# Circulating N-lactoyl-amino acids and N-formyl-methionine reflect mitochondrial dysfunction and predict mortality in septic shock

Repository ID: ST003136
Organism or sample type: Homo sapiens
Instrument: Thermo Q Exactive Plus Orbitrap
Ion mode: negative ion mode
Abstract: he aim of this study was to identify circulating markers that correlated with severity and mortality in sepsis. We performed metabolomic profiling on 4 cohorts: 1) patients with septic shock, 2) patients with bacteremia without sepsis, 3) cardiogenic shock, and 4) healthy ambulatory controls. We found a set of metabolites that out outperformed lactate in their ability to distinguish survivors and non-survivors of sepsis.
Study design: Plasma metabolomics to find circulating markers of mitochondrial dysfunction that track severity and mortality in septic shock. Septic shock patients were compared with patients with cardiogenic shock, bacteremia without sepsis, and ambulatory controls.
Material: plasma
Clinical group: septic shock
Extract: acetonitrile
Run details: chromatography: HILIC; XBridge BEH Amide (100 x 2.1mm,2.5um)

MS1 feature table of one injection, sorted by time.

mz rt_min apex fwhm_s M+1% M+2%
389.092 2.62 3.4e5 13 27 -
513.275 2.62 3.3e5 12 47 -
506.348 2.62 3.0e5 32 31 -
289.617 2.62 3.0e5 10 31 -
206.082 2.62 2.6e5 16 - -
699.123 2.62 2.1e5 16 44 -
341.081 2.62 1.5e5 14 - -
448.614 2.62 1.5e5 23 - -
489.128 2.62 1.3e5 22 - -
692.390 2.62 1.2e5 16 - -
529.149 2.62 1.1e5 26 - -
295.028 2.62 1.0e5 21 - -
673.326 2.62 9.8e4 9 - -
414.232 2.62 9.7e4 33 - -
95.014 2.62 9.3e4 10 - -
711.423 2.62 9.1e4 9 - -
304.113 2.62 8.4e4 27 - -
343.070 2.62 8.1e4 9 - -
320.143 2.62 7.8e4 21 - -
328.100 2.62 7.3e4 35 - -
88.004 2.62 7.0e4 42 - -
288.113 2.62 5.0e4 22 - -
369.155 2.64 9.4e5 27 22 -
74.033 2.64 4.1e5 13 - -
902.336 2.64 3.1e5 21 54 26
77.159 2.64 2.9e5 15 - -
203.129 2.64 2.1e5 42 - -
448.265 2.64 1.8e5 9 - -
275.082 2.64 1.7e5 23 - -
463.306 2.64 1.6e5 18 - -
87.005 2.64 1.3e5 12 - -
572.326 2.64 1.2e5 10 - -
343.140 2.64 1.2e5 26 - -
600.228 2.64 1.2e5 13 - -
331.176 2.64 1.2e5 14 - -
142.066 2.64 1.0e5 17 - -
558.100 2.64 1.0e5 16 - -
546.149 2.64 9.5e4 14 - -
275.104 2.64 8.1e4 27 - -
215.015 2.64 6.1e4 13 - -
99.739 2.64 6.0e4 22 - -
86.998 2.64 5.8e4 22 - -
721.105 2.64 4.5e4 9 - -
176.056 2.66 8.4e5 12 - -
513.175 2.66 7.7e5 28 38 -
113.024 2.66 7.1e5 19 - -
85.030 2.66 6.9e5 15 - -
103.040 2.66 5.0e5 13 - -
308.089 2.66 4.3e5 26 18 -
285.207 2.66 3.0e5 27 - -
269.151 2.66 2.5e5 23 - -
245.114 2.66 2.3e5 14 - -
690.376 2.66 2.3e5 13 46 -
317.124 2.66 1.7e5 18 - -
389.182 2.66 1.6e5 22 - -
615.256 2.66 1.4e5 17 35 -
893.589 2.66 1.2e5 19 - -
818.469 2.66 1.1e5 17 - -
423.141 2.66 1.0e5 19 - -
224.077 2.66 9.4e4 10 - -
475.291 2.66 7.4e4 21 - -
197.068 2.66 6.8e4 13 - -
222.070 2.66 6.6e4 10 - -
158.046 2.66 6.4e4 24 - -
243.161 2.66 6.2e4 16 - -
213.007 2.68 3.3e5 21 - -
117.097 2.68 1.8e5 23 - -
589.338 2.68 1.7e5 18 28 -
447.992 2.68 1.2e5 29 - -
219.124 2.68 1.1e5 14 - -
489.151 2.68 9.1e4 24 - -
561.235 2.68 8.4e4 8 - -
183.077 2.68 8.2e4 13 - -
246.223 2.68 7.9e4 13 - -
123.902 2.68 7.8e4 29 - -
73.050 2.68 7.8e4 6 - -
289.002 2.68 7.4e4 13 - -
367.104 2.68 7.2e4 16 - -
90.047 2.68 6.4e4 26 - -
323.020 2.68 5.6e4 10 - -
323.037 2.68 5.3e4 26 - -
693.395 2.68 4.6e4 6 - -
117.051 2.70 2.2e5 5 - -
213.017 2.70 9.5e4 16 - -
259.100 2.72 1.8e5 10 - -
251.113 2.72 1.6e5 8 - -
245.052 2.72 1.4e5 14 - -
92.023 2.72 1.2e5 20 - -
77.270 2.72 1.1e5 5 - -
507.224 2.72 9.1e4 27 - -
87.019 2.72 7.8e4 10 - -
117.070 2.72 6.9e4 20 - -
541.039 2.72 6.0e4 8 - -
117.041 2.72 6.0e4 21 - -
345.018 2.74 8.4e5 30 17 -
221.067 2.74 6.1e5 16 - -
448.275 2.74 3.3e5 6 - -
194.046 2.74 2.4e5 39 - -
919.603 2.74 2.3e5 40 - -
503.178 2.74 1.7e5 12 - -
245.118 2.74 1.2e5 14 - -
558.304 2.74 1.1e5 28 - -
165.078 2.74 8.9e4 9 - -
144.111 2.74 8.6e4 26 - -
122.976 2.74 8.1e4 27 - -
122.037 2.74 6.3e4 7 - -
819.472 2.74 6.0e4 16 - -
99.850 2.74 3.4e4 8 - -
227.087 2.76 1.2e5 13 - -
718.394 2.76 7.5e4 16 - -
96.960 2.76 7.4e4 30 - -
117.048 2.76 6.0e4 14 - -
532.151 2.76 4.9e4 9 - -
118.062 2.76 4.2e4 21 - -
257.078 2.78 2.3e5 10 - -
131.035 2.78 2.1e5 33 - -
245.036 2.78 1.9e5 23 - -
210.044 2.78 9.6e4 22 - -
265.056 2.78 8.3e4 17 - -
233.061 2.78 6.9e4 8 - -
89.991 2.78 6.7e4 22 - -
570.341 2.78 6.4e4 32 - -
155.071 2.78 5.2e4 30 - -
116.973 2.78 4.8e4 13 - -
117.052 2.80 3.0e5 12 - -
118.041 2.80 1.4e5 27 - -
130.974 2.80 8.0e4 14 - -
345.094 2.80 5.7e4 12 - -
605.334 2.80 4.9e4 10 - -
150.056 2.80 4.8e4 26 - -
172.022 2.82 8.5e4 25 - -
117.063 2.82 6.8e4 20 - -
271.076 2.82 4.3e4 10 - -
143.108 2.84 6.0e5 19 - -
244.968 2.84 3.8e5 20 - -
245.217 2.84 3.2e5 18 - -
169.012 2.84 2.8e5 28 - -
117.014 2.84 2.1e5 24 - -
117.050 2.84 1.4e5 23 - -
245.224 2.84 1.2e5 12 - -
194.906 2.84 1.0e5 23 - -
199.059 2.84 9.5e4 25 - -
249.061 2.84 8.2e4 10 - -
171.103 2.84 6.0e4 28 - -
239.060 2.84 4.7e4 8 - -
311.169 2.84 4.4e4 9 - -
410.292 2.84 3.9e4 8 - -
333.109 2.85 3.5e5 24 - -
87.012 2.85 3.3e5 16 - -
159.077 2.85 3.2e5 12 - -
117.060 2.85 3.0e5 25 - -
86.983 2.85 2.5e5 15 - -
99.045 2.85 2.4e5 27 - -
117.098 2.85 2.0e5 13 - -
117.015 2.85 1.9e5 20 - -
200.017 2.85 1.7e5 17 - -
448.001 2.85 1.1e5 16 - -
125.024 2.85 1.1e5 28 - -
336.120 2.85 1.0e5 24 - -
90.022 2.85 1.0e5 14 - -
87.018 2.85 7.6e4 23 - -
578.210 2.85 6.8e4 12 - -
116.934 2.85 4.3e4 14 - -
504.181 2.85 3.2e4 5 - -
197.007 2.87 3.4e5 23 - -
137.024 2.87 2.7e5 36 - -
119.060 2.87 2.7e5 26 - -
363.156 2.87 1.9e5 21 - -
413.136 2.87 1.5e5 23 26 -
300.040 2.87 1.2e5 22 - -
920.606 2.87 1.2e5 41 44 -
155.035 2.87 8.6e4 27 - -
77.270 2.87 7.4e4 9 - -
114.936 2.87 6.2e4 22 - -
355.091 2.89 5.3e5 26 15 -
358.101 2.89 1.1e5 22 - -
151.024 2.89 9.9e4 22 - -
373.127 2.89 9.1e4 14 - -
637.350 2.89 8.3e4 18 56 -
392.131 2.89 7.2e4 15 - -
87.020 2.89 6.3e4 10 - -
265.075 2.89 5.9e4 26 - -
424.152 2.89 5.7e4 9 - -
462.286 2.89 5.4e4 12 - -
330.071 2.89 5.4e4 22 - -
245.152 2.89 4.1e4 8 - -
84.029 2.89 3.8e4 9 - -
71.050 2.91 2.1e5 26 - -
74.025 2.91 1.7e5 19 - -
215.010 2.91 1.5e5 159 - -
302.041 2.91 1.3e5 21 - -
245.133 2.91 7.1e4 19 - -
325.184 2.91 5.4e4 6 - -
593.370 2.91 5.0e4 18 - -
246.171 2.91 4.1e4 12 - -
330.110 2.93 1.9e5 15 - -
227.054 2.93 1.0e5 22 - -
245.118 2.93 9.9e4 12 - -
231.135 2.93 5.3e4 9 - -
461.291 2.93 5.2e4 15 - -
530.190 2.93 4.9e4 11 - -
123.020 2.93 4.3e4 11 - -
101.061 2.95 1.0e6 7 - -
87.012 2.95 2.8e5 9 - -
84.009 2.95 2.6e5 48 - -
117.059 2.95 2.4e5 26 - -
149.082 2.95 1.3e5 11 - -
106.041 2.95 8.9e4 40 - -
87.013 2.95 8.6e4 19 - -
246.055 2.95 7.8e4 12 - -
343.070 2.95 7.2e4 16 - -
477.214 2.95 6.6e4 33 - -
370.637 2.95 6.0e4 16 - -
123.056 2.95 5.6e4 25 - -
242.985 2.95 5.5e4 28 - -
245.125 2.95 5.3e4 5 - -
197.072 2.95 4.9e4 18 - -
119.068 2.95 4.5e4 12 - -
113.061 2.95 3.6e4 19 - -
151.061 2.97 9.1e5 11 7 -
170.997 2.97 2.1e5 14 - -
514.126 2.97 2.0e5 15 26 -
217.089 2.97 8.9e4 12 - -
77.271 2.97 6.1e4 8 - -
430.136 2.97 5.7e4 21 - -
77.265 2.97 4.1e4 9 - -
559.307 2.97 3.5e4 13 - -
695.359 2.99 9.3e5 15 42 10
97.041 2.99 4.6e5 28 - -
448.275 2.99 3.2e5 16 32 -
117.052 2.99 2.5e5 9 - -
151.026 2.99 2.4e5 11 - -
717.341 2.99 2.2e5 14 38 -
98.061 2.99 9.1e4 20 - -
79.957 2.99 6.8e4 15 - -
229.002 2.99 6.2e4 21 - -
157.051 2.99 6.2e4 42 - -
397.127 2.99 5.6e4 8 - -
99.739 2.99 5.4e4 14 - -
76.970 2.99 4.3e4 18 - -
452.319 2.99 3.9e4 9 - -
372.971 2.99 3.7e4 9 - -
82.030 2.99 3.6e4 8 - -
134.025 2.99 3.4e4 12 - -
548.232 3.01 2.4e5 40 - -
427.151 3.01 1.9e5 9 26 -
166.087 3.01 1.6e5 15 - -
74.025 3.01 1.3e5 52 - -
493.095 3.01 1.3e5 12 - -
515.077 3.01 1.1e5 13 - -
136.052 3.01 6.6e4 26 - -
171.020 3.01 4.3e4 13 - -
284.089 3.03 2.8e5 13 - -
531.314 3.03 6.4e4 12 - -
344.658 3.03 4.5e4 7 - -
91.040 3.03 4.3e4 7 - -
311.169 3.03 4.2e4 7 - -
447.128 3.03 4.2e4 9 - -
513.308 3.03 4.0e4 9 - -
216.034 3.05 2.7e5 14 - -
159.103 3.05 2.3e5 20 - -
135.056 3.05 2.2e5 33 - -
544.295 3.05 9.4e4 20 - -
370.136 3.05 7.7e4 19 - -
341.110 3.05 5.6e4 11 - -
154.062 3.05 4.2e4 8 - -
552.318 3.05 3.2e4 5 - -
111.009 3.07 4.1e5 27 - -
161.046 3.07 3.9e5 34 - -
640.334 3.07 3.5e5 11 39 9
576.340 3.07 2.3e5 19 36 -
549.234 3.07 1.1e5 39 - -
710.402 3.07 7.7e4 8 - -
470.288 3.07 7.7e4 6 - -
403.249 3.07 7.3e4 12 - -
758.276 3.07 6.8e4 25 - -
127.051 3.07 3.4e4 6 - -
147.066 3.09 4.1e5 15 - -
127.001 3.09 1.4e5 18 - -
172.958 3.09 7.4e4 11 - -
104.026 3.09 6.1e4 22 - -
533.285 3.09 4.9e4 6 - -
101.061 3.11 9.7e5 31 - -
83.025 3.11 9.5e5 8 - -
124.002 3.11 1.8e5 28 - -
135.012 3.11 8.9e4 11 - -
303.052 3.13 4.7e5 6 - -
91.030 3.13 2.4e5 70 - -
127.015 3.13 3.9e4 5 - -
506.265 3.15 5.8e5 6 35 31
184.036 3.15 1.9e5 34 - -
135.066 3.15 7.5e4 8 - -
616.349 3.15 7.2e4 22 - -
381.132 3.15 5.4e4 7 - -
443.076 3.15 5.3e4 5 - -
263.122 3.15 3.8e4 7 - -
140.047 3.17 3.1e5 36 - -
489.164 3.17 2.5e5 6 - -
692.375 3.17 2.0e5 7 33 -
201.027 3.17 1.5e5 7 - -
186.056 3.17 1.4e5 14 - -
405.132 3.17 1.4e5 6 - -
425.120 3.17 1.2e5 5 - -
134.047 3.17 1.2e5 33 - -
442.264 3.17 1.0e5 7 - -
386.201 3.17 1.0e5 8 - -
320.066 3.17 7.6e4 7 - -
306.058 3.17 6.8e4 7 - -
303.083 3.17 6.2e4 8 - -
382.260 3.17 5.9e4 9 - -
172.040 3.17 4.9e4 18 - -
446.291 3.19 1.0e6 8 31 -
277.083 3.19 9.1e5 14 14 -
288.922 3.19 8.4e5 7 - -
150.887 3.19 8.3e5 8 - -
286.925 3.19 8.2e5 7 - -
581.240 3.19 5.4e5 12 41 -
269.151 3.19 3.4e5 7 - -
290.919 3.19 2.8e5 7 - -
252.946 3.19 2.8e5 6 - -
220.065 3.19 2.6e5 9 - -
159.030 3.19 1.8e5 14 - -
757.273 3.19 1.7e5 24 - -
368.087 3.19 1.5e5 9 - -
617.218 3.19 1.4e5 9 - -
317.066 3.19 1.1e5 8 - -
192.990 3.19 1.0e5 9 - -
158.021 3.19 1.0e5 11 - -
391.134 3.19 1.0e5 12 - -
398.104 3.19 1.0e5 12 - -
337.041 3.19 1.0e5 5 - -
168.836 3.19 9.2e4 9 - -
384.185 3.19 7.7e4 8 - -
226.816 3.19 6.8e4 8 - -
407.192 3.19 6.5e4 13 - -
440.248 3.19 5.9e4 6 - -
306.000 3.19 4.9e4 6 - -
607.349 3.21 1.0e6 12 - -
152.884 3.21 8.9e5 8 - -
96.970 3.21 7.9e5 12 - -
144.045 3.21 7.9e5 11 - -
294.993 3.21 7.6e5 9 - -
111.020 3.21 5.5e5 9 - -
482.268 3.21 5.0e5 8 31 43
476.183 3.21 3.9e5 12 29 -
195.030 3.21 3.5e5 11 - -
250.949 3.21 3.4e5 8 - -
268.801 3.21 3.4e5 12 - -
92.026 3.21 3.0e5 9 - -
135.895 3.21 2.9e5 19 - -
462.286 3.21 2.9e5 11 28 -
154.881 3.21 2.9e5 8 - -
172.007 3.21 2.8e5 12 - -
221.030 3.21 2.7e5 11 - -
488.193 3.21 2.3e5 13 24 -
273.171 3.21 2.1e5 9 - -
280.036 3.21 1.8e5 8 - -
175.025 3.21 1.7e5 15 - -
181.129 3.21 1.6e5 14 - -
500.278 3.21 1.5e5 9 - -
465.305 3.21 1.5e5 11 - -
147.030 3.21 1.5e5 13 - -
361.151 3.21 1.5e5 11 - -
475.291 3.21 1.3e5 7 - -
245.139 3.21 1.3e5 9 - -
262.620 3.21 1.2e5 19 - -
488.999 3.21 1.1e5 9 - -
623.344 3.21 1.1e5 15 - -
282.778 3.21 1.1e5 8 - -
123.902 3.21 1.1e5 18 - -
389.182 3.21 9.7e4 12 - -
328.757 3.21 8.8e4 8 - -
202.072 3.21 8.1e4 6 - -
168.858 3.21 7.9e4 11 - -
567.318 3.21 7.8e4 19 - -
532.151 3.21 7.7e4 9 - -
606.337 3.21 7.6e4 11 - -
481.317 3.21 7.5e4 13 - -
355.104 3.21 6.7e4 6 - -
140.035 3.21 6.5e4 35 - -
495.245 3.21 6.4e4 14 - -
373.102 3.21 6.3e4 12 - -
262.060 3.21 6.1e4 9 - -
316.195 3.21 4.5e4 9 - -
238.049 3.23 7.6e5 8 10 32
336.160 3.23 7.4e5 9 40 -
85.030 3.23 6.1e5 26 - -
108.902 3.23 4.7e5 19 - -
181.042 3.23 3.4e5 11 - -
98.967 3.23 3.3e5 11 - -
257.078 3.23 3.2e5 9 - -
210.842 3.23 2.6e5 11 - -
161.009 3.23 2.5e5 15 - -
265.061 3.23 2.3e5 12 - -
136.028 3.23 2.3e5 9 - -
99.020 3.23 2.3e5 21 - -
270.798 3.23 2.3e5 11 - -
215.014 3.23 2.2e5 11 - -
293.997 3.23 2.0e5 8 - -
208.845 3.23 1.9e5 11 - -
